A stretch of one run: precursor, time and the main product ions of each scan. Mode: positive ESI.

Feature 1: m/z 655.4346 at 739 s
201.124	3
203.158	3
222.915	2
241.138	4
267.296	3
315.347	2
341.267	8
369.319	4
371.259	9
470.429	5
543.196	7
545.374	26
563.713	3
592.614	2
597.414	29
599.242	100
600.431	10
607.152	4
610.541	2
633.234	3
637.318	12
638.174	4

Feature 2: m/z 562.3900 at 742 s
301.218	9
370.372	10
431.303	13
443.258	13
459.206	10
465.308	11
475.204	17
481.278	22
487.277	100
488.282	15
489.292	30
496.935	13
499.345	45
502.371	20
503.397	11
506.290	15
507.196	16
514.937	9
517.245	60
544.319	45
545.490	43
553.843	10

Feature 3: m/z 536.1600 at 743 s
94.867	2
149.045	57
167.055	12
221.084	13
223.064	9
239.094	8
281.051	76
299.062	100
311.350	2
326.967	7
341.018	7
344.976	24
359.029	16
377.177	6
378.180	10
379.182	7
415.037	38
417.856	6
434.242	9
435.248	6
445.997	2
476.869	6

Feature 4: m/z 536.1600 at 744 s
281.018	23
433.308	2
434.264	4
435.244	3
489.395	5
490.341	25
491.337	12
503.147	34
517.511	2
519.129	100
520.064	1

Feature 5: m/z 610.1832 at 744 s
147.066	1
149.045	15
167.055	3
221.084	27
225.043	2
239.095	11
266.999	4
268.978	1
281.052	15
285.010	29
299.062	20
326.966	1
341.019	1
344.977	5
355.070	100
359.030	1
373.082	2
400.985	11
415.037	10
418.995	7
425.326	2
489.055	2

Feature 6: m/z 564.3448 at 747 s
95.087	5
104.107	13
177.090	10
179.142	6
243.077	6
297.125	100
299.140	43
323.106	13
333.088	6
359.145	6
361.152	6
379.167	12
389.149	10
407.157	11
415.206	8
417.220	10
435.230	15
463.224	13
491.292	15
505.230	12
508.419	5
532.339	5

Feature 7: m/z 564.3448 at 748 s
297.214	2
299.204	2
341.261	5
407.318	2
435.385	2
445.384	4
463.245	28
471.420	3
475.756	2
477.583	4
489.466	3
491.343	18
501.366	9
503.082	2
505.302	7
506.397	3
508.342	11
519.300	100
520.077	2
528.176	2
546.355	12
547.332	7

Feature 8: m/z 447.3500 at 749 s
99.122	18
141.031	79
148.987	7
167.013	3
255.064	3
266.242	3
287.989	5
289.078	100
297.148	5
299.211	3
307.094	27
343.083	3
384.307	7
387.166	4
391.149	34
402.203	8
403.088	3
411.313	4
429.223	20
430.146	9
431.096	80
432.113	3

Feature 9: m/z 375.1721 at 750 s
263.047	51
319.110	100
375.173	53

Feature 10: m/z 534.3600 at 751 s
107.856	2
125.087	2
128.830	3
192.860	3
252.315	2
288.908	4
300.915	3
306.928	2
325.299	3
347.922	7
375.173	12
376.176	74
377.179	100
410.185	3
412.508	3
432.238	41
433.241	88
474.871	15
488.302	6
489.304	39
492.880	8
534.355	9

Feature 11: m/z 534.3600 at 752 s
431.260	2
432.282	15
433.257	20
487.462	4
488.368	44
489.319	100
490.060	6

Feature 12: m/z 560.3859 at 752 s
266.266	8
283.197	8
342.242	6
403.116	16
411.359	5
427.409	9
437.258	6
461.329	5
462.407	8
479.264	5
487.334	76
497.378	17
500.373	7
514.518	6
515.414	100
524.270	5
525.312	12
530.365	5
532.217	5
537.855	14
542.225	11
543.469	26

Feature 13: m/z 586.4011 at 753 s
415.276	2
431.274	22
434.457	3
481.460	4
487.367	100
488.413	3
505.306	6
512.550	2
523.350	13
524.295	3
526.317	12
530.214	2
540.474	4
541.399	12
543.321	5
545.256	14
563.811	3
567.817	2
568.619	6
569.422	21
577.784	2
586.396	13

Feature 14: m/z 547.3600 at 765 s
362.307	5
403.261	1
405.365	10
428.352	1
432.300	2
442.378	2
446.163	1
449.265	1
475.976	2
484.383	1
487.242	14
488.283	5
489.292	3
491.131	1
500.478	2
502.218	100
503.152	3
505.299	2
529.357	31
530.403	36
537.790	3
538.540	9

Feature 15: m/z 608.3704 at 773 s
381.329	9
384.124	19
420.803	12
423.352	11
431.447	9
478.510	14
503.533	11
507.398	19
509.339	14
510.446	15
527.325	20
544.607	11
545.485	12
548.183	22
551.618	10
552.663	11
553.416	30
563.212	26
563.936	23
585.974	11
590.367	100
591.475	58

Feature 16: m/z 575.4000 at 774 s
319.209	11
379.381	5
390.433	6
397.237	11
403.273	5
404.382	10
427.388	6
435.432	7
487.356	27
488.411	35
490.303	22
502.274	6
512.482	7
515.378	5
517.481	10
529.851	27
530.537	100
533.461	11
539.696	6
544.923	5
557.266	26
558.325	23

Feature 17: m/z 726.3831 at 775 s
179.211	11
363.225	9
364.258	12
460.044	11
492.306	9
541.458	33
585.665	22
597.399	16
607.415	9
628.314	18
633.232	9
634.333	12
645.531	23
663.508	9
682.691	14
690.520	15
691.618	13
704.072	11
708.428	100
709.501	14
717.200	12
724.372	14

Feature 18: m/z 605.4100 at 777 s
247.241	1
265.151	6
267.281	2
321.290	2
363.311	1
545.206	3
546.378	20
547.341	100
548.194	2
549.322	2
559.587	2
560.393	7
587.368	2

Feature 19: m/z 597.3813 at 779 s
331.056	31
352.690	25
355.257	26
378.425	21
422.285	21
462.103	26
505.129	24
506.231	26
509.138	28
511.854	33
517.533	23
521.354	39
534.545	51
537.138	39
538.076	26
552.541	34
565.362	24
578.894	51
579.609	83
580.314	56
589.128	39
597.373	100

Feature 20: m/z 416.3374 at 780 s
85.080	8
103.060	3
121.125	3
144.107	5
144.970	52
157.075	3
163.132	3
219.177	14
237.191	31
241.172	2
255.260	15
269.214	6
283.181	7
297.268	2
335.274	3
339.261	80
340.230	2
353.263	9
357.268	100
371.291	20
398.330	9
399.329	5

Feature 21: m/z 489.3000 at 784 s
354.270	3
360.133	1
375.405	2
376.254	3
377.250	7
384.221	2
385.280	1
401.131	6
426.272	7
429.063	3
431.267	6
432.276	32
433.261	100
434.203	4
444.515	4
445.266	2
453.881	2
467.288	2
471.261	10
472.326	67
473.017	5
481.058	6

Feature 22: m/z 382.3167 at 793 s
103.055	100
175.138	57
176.083	2
184.013	2
233.000	4
263.285	2
268.211	2
284.294	3
294.256	2
307.259	2
319.146	4
322.040	6
323.323	7
324.065	2
324.896	2
326.110	7
337.220	56
338.147	4
346.216	3
352.268	2
364.264	30
365.197	14

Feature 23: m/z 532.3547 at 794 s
319.110	4
375.172	100
431.235	79
487.297	27
532.355	5

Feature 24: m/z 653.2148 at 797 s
157.082	32
183.118	26
184.103	48
211.037	46
217.101	29
225.073	34
238.203	26
311.258	30
341.292	100
342.308	32
369.364	47
468.401	88
469.244	25
577.463	32
595.519	31
597.246	80
598.369	26
617.068	33
634.536	37
635.181	83
635.792	69
636.610	40

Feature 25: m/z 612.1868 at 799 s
149.045	58
167.056	15
221.084	57
223.052	68
223.080	23
239.095	23
241.091	14
266.999	18
271.207	14
279.114	100
281.051	29
283.049	18
285.010	90
286.010	44
287.007	69
299.063	31
301.059	24
355.070	43
356.071	29
357.068	83
402.986	23
420.993	19

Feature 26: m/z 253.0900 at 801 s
95.110	3
109.136	5
111.106	7
123.134	6
137.088	9
139.107	4
151.160	11
155.183	6
169.033	8
177.156	9
181.197	5
183.196	3
191.155	3
193.105	20
195.113	41
197.132	10
211.000	55
211.908	7
217.236	33
225.094	5
235.184	100
235.921	4

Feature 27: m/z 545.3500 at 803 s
138.074	10
209.202	11
283.132	12
369.312	19
374.394	9
397.376	11
402.339	9
408.284	8
434.443	14
440.388	12
443.350	9
447.489	19
453.274	10
482.254	36
482.939	10
485.270	32
488.950	11
491.382	15
500.441	27
513.430	8
527.344	100
528.432	31

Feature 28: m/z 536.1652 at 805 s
147.066	5
149.045	56
167.055	11
221.085	12
223.064	10
225.043	4
239.095	6
281.052	79
283.032	1
299.062	100
326.966	6
341.018	10
344.977	22
355.070	3
359.029	15
415.037	45
503.109	2

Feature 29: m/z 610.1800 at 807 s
100.112	2
147.066	2
149.045	23
167.055	4
221.084	34
225.043	3
239.095	17
267.000	9
268.979	3
281.052	21
285.010	50
299.062	24
326.966	2
339.038	2
344.977	7
355.070	100
359.030	1
373.085	2
400.986	15
415.037	9
418.995	10
425.327	2

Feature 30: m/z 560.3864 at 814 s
163.118	2
177.107	2
277.296	4
321.240	5
365.407	2
403.321	9
463.511	3
476.790	2
479.457	4
486.505	3
487.341	3
497.248	6
500.327	5
501.523	2
515.353	100
516.276	2
518.736	3
524.410	2
525.247	2
528.529	2
542.476	11
543.389	11

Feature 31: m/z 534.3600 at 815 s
195.003	4
288.908	7
300.909	5
304.904	2
317.911	2
319.108	2
320.113	7
321.116	5
322.916	4
347.925	5
375.173	18
376.176	77
377.179	100
415.859	3
431.229	3
432.238	34
433.241	68
433.867	2
474.871	13
488.297	2
489.304	24
492.883	5

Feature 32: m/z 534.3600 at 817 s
377.238	1
431.241	2
432.253	8
433.277	19
488.322	19
489.314	100
490.026	5
516.460	2
517.426	2

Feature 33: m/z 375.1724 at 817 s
263.047	62
319.110	100
375.173	42

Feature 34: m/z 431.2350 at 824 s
98.984	100
149.045	2
151.042	1
208.953	5
210.951	3
263.047	24
311.294	2
319.109	36
326.982	1
343.014	2
361.026	2
375.172	16

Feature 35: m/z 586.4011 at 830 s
239.300	4
347.284	4
349.096	4
355.278	4
397.359	3
415.449	3
431.366	21
451.406	5
465.279	5
481.306	7
487.340	100
500.803	4
505.526	7
523.414	18
525.465	5
526.329	18
540.480	4
541.479	14
545.393	4
552.576	5
568.341	18
569.500	51

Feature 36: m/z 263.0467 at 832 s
104.985	7
119.121	4
136.858	10
140.032	3
163.149	9
165.138	5
167.115	4
179.078	3
183.188	4
193.165	5
201.212	6
203.074	17
205.089	13
207.014	7
217.176	8
219.265	12
220.949	7
222.007	7
235.298	6
243.172	3
245.260	100
246.230	12

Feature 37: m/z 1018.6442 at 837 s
410.339	3
423.074	3
531.350	100
532.303	84
533.190	6
535.235	3
598.274	7
736.360	6
737.063	5
878.662	4
889.289	3
897.590	5
933.021	6
938.231	4
958.694	5
960.210	9
971.188	3
981.972	5
982.780	6
988.733	3
1000.477	16
1001.644	13

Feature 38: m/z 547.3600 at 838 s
185.000	1
362.273	3
404.338	1
405.389	8
431.253	2
432.305	3
442.341	1
445.287	1
446.294	1
474.913	1
487.274	21
488.341	16
489.385	3
490.415	2
491.161	2
501.266	7
502.264	100
528.528	3
529.384	24
530.436	49
538.109	2
538.942	1

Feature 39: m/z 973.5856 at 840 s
262.992	3
319.159	8
375.121	56
375.906	3
431.192	45
487.264	100
488.178	2
917.527	2
955.561	1

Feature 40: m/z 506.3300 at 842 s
106.932	3
112.119	3
126.925	3
135.086	4
142.064	3
146.026	4
222.083	4
236.148	4
247.051	4
248.070	4
263.040	4
311.067	3
374.332	3
375.169	11
376.176	35
377.179	59
400.103	4
432.240	33
433.242	100
436.071	4
487.289	6
489.304	66

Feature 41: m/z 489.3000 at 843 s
264.052	2
276.781	1
293.878	1
319.110	4
320.113	14
321.115	16
339.180	1
375.170	13
376.175	62
377.179	100
432.236	3
433.241	14

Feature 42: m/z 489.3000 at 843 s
375.191	1
376.244	7
377.169	10
431.189	3
432.271	32
433.216	100
433.857	5

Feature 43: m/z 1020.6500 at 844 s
458.441	36
494.347	35
516.423	35
531.294	47
532.343	97
567.541	50
679.035	100
736.442	75
742.754	52
783.240	41
834.549	31
854.355	44
874.446	35
901.597	45
916.859	82
919.323	58
933.455	34
939.342	75
951.221	55
1002.299	65
1003.254	36
1018.759	70

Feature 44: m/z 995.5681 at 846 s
509.227	100
510.172	3
883.493	2
939.519	17
940.713	1
957.336	1

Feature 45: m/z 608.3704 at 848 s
195.068	12
266.222	14
423.470	25
467.431	13
472.288	13
503.229	21
510.593	16
519.419	22
527.499	15
533.370	19
535.296	25
545.230	30
546.506	14
548.208	34
549.238	37
550.318	23
551.457	20
552.387	37
553.193	13
563.388	53
590.304	88
591.474	100

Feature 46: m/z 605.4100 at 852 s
265.154	4
267.182	2
321.362	1
545.282	2
546.366	16
547.378	100
560.384	1
587.324	3
588.280	1

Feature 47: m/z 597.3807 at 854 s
184.062	47
184.856	19
195.131	29
262.105	25
295.287	15
362.196	18
415.189	15
432.971	27
454.311	22
456.556	32
465.307	30
495.996	16
510.247	20
533.686	16
534.523	43
539.453	30
541.427	35
552.401	86
561.782	22
567.377	18
579.359	100
580.386	46

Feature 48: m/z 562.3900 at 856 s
184.166	13
307.260	12
362.325	10
432.464	13
452.285	14
461.297	21
475.329	9
481.360	21
485.373	14
487.441	52
488.369	10
499.435	34
501.221	10
504.452	9
506.354	25
517.348	100
520.156	10
531.486	11
532.245	16
544.594	34
545.396	30
553.975	10

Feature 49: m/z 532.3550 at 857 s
319.110	4
375.172	100
431.235	78
487.298	27
532.355	5

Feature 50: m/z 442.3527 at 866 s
109.091	9
111.102	6
123.125	9
125.068	6
137.035	11
144.982	52
151.092	6
175.109	6
179.199	6
221.182	34
239.183	100
245.203	28
263.211	30
270.303	14
271.097	24
281.219	9
365.307	13
379.357	17
383.309	85
397.259	83
424.313	22
425.266	10

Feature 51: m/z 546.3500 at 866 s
100.112	2
104.107	3
106.050	2
121.065	4
125.000	2
133.086	13
147.081	1
165.091	5
167.980	2
177.112	2
184.073	100
185.077	35
186.078	24
209.117	2
247.206	5
291.232	9
389.156	1
403.232	2
445.214	4
485.203	1
528.337	2

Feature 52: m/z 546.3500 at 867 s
183.986	32
184.997	13
185.961	8
361.237	7
403.323	3
441.305	3
483.284	2
485.298	2
501.192	11
511.323	1
526.372	1
527.674	3
528.375	51
529.363	100

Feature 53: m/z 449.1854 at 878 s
137.021	4
146.982	9
147.988	3
154.963	10
193.000	5
211.030	5
211.998	4
242.980	100
243.957	53
279.192	3
313.292	60
314.236	89
315.012	4
330.205	3
387.379	8
390.307	4
404.187	7
405.229	50
417.264	3
418.158	42
432.477	13
433.298	6

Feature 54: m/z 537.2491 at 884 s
149.045	97
150.043	22
167.055	20
184.073	54
185.077	9
221.084	13
223.063	11
225.043	9
239.095	7
281.051	67
282.052	74
299.062	90
300.062	100
327.966	10
341.018	9
342.019	10
344.976	29
345.976	38
359.029	9
360.029	17
415.039	9
416.037	24

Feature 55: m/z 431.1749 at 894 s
159.003	5
208.915	5
215.183	9
237.145	4
241.213	9
243.127	6
271.168	18
279.129	9
311.261	5
318.941	49
320.871	78
321.850	7
335.161	67
341.117	4
342.077	4
342.974	15
353.263	7
368.380	4
375.160	100
376.126	4
386.079	5
413.376	8

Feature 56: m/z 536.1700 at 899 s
100.112	1
147.066	4
149.045	45
167.055	10
184.073	25
221.085	13
223.063	11
225.043	2
239.095	7
281.051	80
283.031	1
297.083	3
299.062	100
326.965	5
341.018	11
344.977	14
355.070	2
359.029	16
415.037	63
503.107	11

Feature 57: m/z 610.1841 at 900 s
115.123	2
147.066	2
149.045	52
167.055	12
184.073	41
221.084	59
225.043	8
239.095	27
266.999	15
268.979	4
281.051	34
285.010	100
299.062	50
326.966	5
339.037	2
341.021	2
344.977	15
355.070	87
359.031	2
400.985	28
415.038	6
418.995	15

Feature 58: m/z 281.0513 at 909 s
95.086	1
104.993	1
161.083	1
179.093	1
221.140	2
265.020	17
266.999	4
281.052	100

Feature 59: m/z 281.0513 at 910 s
105.125	3
125.122	2
141.064	2
155.177	2
163.069	2
169.157	4
183.200	3
197.202	3
205.200	3
207.160	4
211.184	4
220.167	2
221.218	8
223.103	4
225.145	2
235.187	11
245.193	17
246.112	3
249.282	3
262.297	4
263.201	100
264.073	17

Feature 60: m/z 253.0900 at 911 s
121.043	4
123.075	3
127.116	3
133.040	3
135.102	4
137.049	7
151.132	3
155.087	3
165.067	6
169.055	5
175.004	4
177.045	4
179.125	8
181.159	7
193.022	11
195.070	22
197.137	8
207.226	8
211.008	54
211.921	4
217.186	30
235.151	100

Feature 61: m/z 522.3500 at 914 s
104.107	48
105.110	14
106.111	2
184.073	100
185.077	33
186.078	24
258.111	1
259.117	1
260.116	1
338.280	1
339.278	1
504.335	11
522.346	36

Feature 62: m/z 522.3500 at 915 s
184.028	22
184.992	9
186.016	4
459.344	1
477.355	1
502.414	3
503.403	35
504.395	100
505.492	2

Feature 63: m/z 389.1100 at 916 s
149.002	7
171.195	4
268.270	4
269.315	10
271.268	6
277.140	4
290.247	4
297.112	9
299.150	4
301.165	11
305.223	4
308.327	6
326.223	22
329.083	17
331.197	12
333.130	13
344.340	16
345.105	14
346.983	5
348.065	7
371.230	100
372.258	19

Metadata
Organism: Mus musculus
MS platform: LTQ Orbitrap Velos
Preparation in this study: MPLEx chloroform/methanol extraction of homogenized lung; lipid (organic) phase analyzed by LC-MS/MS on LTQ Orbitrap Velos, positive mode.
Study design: Mouse lungs were collected after infection with wild-type H7N9 influenza virus, mutant H7N9 viruses or mock inoculum. Lipidomics was measured at 1, 2, 4 and 7 days post infection to follow the host lipid response over time.
Material: lung
Time: 2 days
Method: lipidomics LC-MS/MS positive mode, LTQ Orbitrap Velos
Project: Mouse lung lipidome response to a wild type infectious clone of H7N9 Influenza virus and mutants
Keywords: omics, lipidomics, H7N9
Accession: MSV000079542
